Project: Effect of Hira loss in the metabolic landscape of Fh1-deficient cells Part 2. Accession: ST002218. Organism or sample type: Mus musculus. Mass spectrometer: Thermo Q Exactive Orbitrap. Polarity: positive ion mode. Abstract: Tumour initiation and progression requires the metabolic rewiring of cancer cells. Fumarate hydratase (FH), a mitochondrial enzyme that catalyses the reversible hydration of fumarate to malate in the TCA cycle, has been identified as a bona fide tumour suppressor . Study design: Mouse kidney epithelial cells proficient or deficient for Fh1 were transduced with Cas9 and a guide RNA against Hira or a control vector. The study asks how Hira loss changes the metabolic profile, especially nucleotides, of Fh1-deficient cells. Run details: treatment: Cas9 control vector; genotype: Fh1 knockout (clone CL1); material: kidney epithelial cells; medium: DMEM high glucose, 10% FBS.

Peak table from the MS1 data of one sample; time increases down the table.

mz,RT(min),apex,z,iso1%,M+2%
98.984,0.17,5.8e5,-,-,-
212.129,0.20,1.5e5,-,-,-
212.060,0.22,1.4e5,-,-,-
98.984,0.26,5.5e5,-,-,-
88.076,0.34,5.7e5,-,-,-
98.984,0.41,5.6e5,-,-,-
79.021,0.45,8.2e5,-,-,-
98.984,0.51,6.3e5,-,-,-
88.076,0.54,5.5e5,-,-,-
79.021,0.62,8.3e5,-,-,-
98.984,0.73,6.0e5,-,-,-
212.063,0.75,1.4e5,-,-,-
461.139,0.75,1.4e5,-,-,-
98.984,0.79,5.5e5,-,-,-
114.066,0.79,5.4e5,-,-,-
88.076,0.81,5.3e5,-,-,-
146.980,0.94,2.2e5,-,-,-
144.982,0.96,4.4e5,-,-,-
656.252,0.98,1.8e5,-,-,-
212.087,1.00,2.9e5,-,-,-
141.113,1.05,4.2e5,-,-,-
212.081,1.11,1.3e5,-,-,-
810.524,1.15,2.9e5,-,-,-
812.544,1.17,5.8e5,1,44,-
884.543,1.17,4.2e5,1,80,-
838.558,1.17,4.1e5,-,-,-
876.557,1.17,4.0e5,-,-,-
836.543,1.17,3.5e5,-,-,-
385.274,1.17,2.2e5,-,-,-
852.556,1.17,2.0e5,-,-,-
612.182,1.17,1.9e5,-,-,-
840.569,1.17,1.8e5,-,-,-
475.297,1.17,1.7e5,-,-,-
339.289,1.17,1.5e5,-,-,-
741.479,1.19,9.2e5,2,68,-
84.508,1.19,8.5e5,-,-,-
762.531,1.19,8.2e5,1,52,93
788.544,1.19,7.2e5,1,50,-
878.573,1.19,5.3e5,1,53,-
492.324,1.19,5.2e5,-,-,-
